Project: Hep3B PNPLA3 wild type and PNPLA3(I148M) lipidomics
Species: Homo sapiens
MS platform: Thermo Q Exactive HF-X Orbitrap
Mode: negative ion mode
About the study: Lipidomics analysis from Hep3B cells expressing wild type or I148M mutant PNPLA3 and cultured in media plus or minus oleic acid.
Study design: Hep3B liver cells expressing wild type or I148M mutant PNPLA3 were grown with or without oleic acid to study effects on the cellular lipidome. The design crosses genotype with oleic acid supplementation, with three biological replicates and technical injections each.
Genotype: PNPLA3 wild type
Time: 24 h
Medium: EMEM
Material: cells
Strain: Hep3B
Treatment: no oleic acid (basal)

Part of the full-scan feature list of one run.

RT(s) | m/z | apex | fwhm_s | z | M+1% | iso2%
60 | 363.182 | 2.5e5 | 12 | 1 | 26 | -
60 | 383.208 | 9.4e4 | 10 | - | - | -
60 | 211.076 | 8.4e4 | 9 | - | - | -
60 | 351.181 | 8.4e4 | 9 | - | - | -
60 | 337.166 | 5.9e4 | 5 | - | - | -
60 | 215.129 | 4.8e4 | 13 | - | - | -
60 | 229.144 | 4.7e4 | 9 | - | - | -
61 | 337.202 | 1.1e5 | 8 | - | - | -
61 | 922.480 | 9.4e4 | 10 | 1 | 57 | -
61 | 395.207 | 9.0e4 | 10 | - | - | -
61 | 397.223 | 6.3e4 | 9 | - | - | -
61 | 333.171 | 5.6e4 | 7 | - | - | -
61 | 473.181 | 5.0e4 | 7 | - | - | -
61 | 241.087 | 4.8e4 | 7 | - | - | -
62 | 351.218 | 3.4e5 | 11 | 1 | 24 | -
62 | 347.186 | 3.3e5 | 11 | 1 | 24 | -
62 | 313.072 | 2.3e5 | 8 | - | - | -
62 | 295.155 | 1.8e5 | 9 | - | - | -
62 | 329.176 | 9.9e4 | 9 | - | - | -
62 | 242.994 | 7.5e4 | 6 | - | - | -
62 | 255.139 | 7.3e4 | 8 | - | - | -
62 | 393.192 | 7.0e4 | 6 | - | - | -
62 | 491.192 | 5.4e4 | 7 | - | - | -
62 | 285.207 | 5.3e4 | 14 | - | - | -
63 | 253.144 | 5.3e4 | 10 | - | - | -
64 | 214.445 | 1.2e5 | 5 | - | - | -
64 | 258.077 | 8.6e4 | 8 | - | - | -
64 | 304.914 | 4.7e4 | 13 | - | - | -
64 | 319.191 | 3.9e4 | 8 | - | - | -
64 | 315.160 | 3.8e4 | 9 | - | - | -
64 | 275.165 | 2.7e5 | 7 | - | - | -
64 | 271.016 | 1.5e5 | 14 | - | - | -
64 | 273.150 | 5.4e4 | 7 | - | - | -
65 | 331.191 | 3.2e5 | 10 | 1 | 31 | -
65 | 210.884 | 2.9e5 | 14 | - | - | -
65 | 224.803 | 6.5e4 | 20 | - | - | -
65 | 401.179 | 6.4e4 | 8 | - | - | -
65 | 233.890 | 5.8e4 | 11 | - | - | -
65 | 214.879 | 4.9e4 | 14 | - | - | -
66 | 423.164 | 1.6e5 | 9 | 1 | 28 | -
